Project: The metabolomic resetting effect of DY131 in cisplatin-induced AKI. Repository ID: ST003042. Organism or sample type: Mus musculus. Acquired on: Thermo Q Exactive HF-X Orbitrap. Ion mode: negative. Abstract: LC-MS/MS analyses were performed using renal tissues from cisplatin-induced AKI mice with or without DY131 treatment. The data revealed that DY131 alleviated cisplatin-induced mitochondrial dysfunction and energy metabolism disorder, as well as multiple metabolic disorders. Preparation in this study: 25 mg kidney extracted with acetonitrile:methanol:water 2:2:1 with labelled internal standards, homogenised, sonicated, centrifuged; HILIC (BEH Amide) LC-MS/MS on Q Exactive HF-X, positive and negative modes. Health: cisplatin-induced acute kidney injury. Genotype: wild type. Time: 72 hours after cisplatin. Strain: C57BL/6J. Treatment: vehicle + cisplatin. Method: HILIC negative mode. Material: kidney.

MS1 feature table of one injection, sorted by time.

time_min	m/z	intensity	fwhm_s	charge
11.01	240.000	1.6e4	15	-
11.01	133.049	1.5e4	13	-
11.02	119.975	7.5e4	7	-
11.02	248.973	6.0e4	58	-
11.02	184.937	3.2e4	38	-
11.02	357.937	3.0e4	15	-
11.02	100.039	2.0e4	10	-
11.04	232.978	1.3e5	7	-
11.05	160.910	2.7e4	42	-
11.07	182.988	2.4e4	24	-
11.09	124.006	1.8e5	39	-
11.09	181.008	2.3e4	22	-
11.09	204.970	1.8e4	20	-
11.09	128.900	1.6e4	9	-
11.10	258.921	2.8e4	15	-
11.12	86.024	4.2e4	20	-
11.12	227.004	3.5e4	21	-
11.12	180.041	2.3e4	9	-
11.13	185.081	3.4e4	33	-
11.13	186.932	2.4e4	12	-
11.13	235.181	2.1e4	30	-
11.15	118.040	3.7e4	98	-
11.15	237.091	2.7e4	11	-
11.15	223.027	2.2e4	10	-
11.17	129.055	1.0e5	38	-
11.17	212.092	1.7e4	17	-
11.20	166.983	1.3e5	30	-
11.20	201.025	2.7e4	10	-
11.21	156.997	1.4e5	30	-
11.21	338.964	2.0e4	7	-
11.23	211.108	2.0e4	11	-
11.23	182.081	1.9e4	8	-
11.26	244.960	2.3e4	12	-
11.28	267.073	3.7e4	27	-
11.29	99.005	1.0e5	27	-
11.29	203.988	1.5e4	9	-
11.31	160.060	2.4e4	10	-
11.32	134.972	7.9e4	36	-
11.32	159.008	4.6e4	49	-
11.34	201.019	3.3e4	5	-
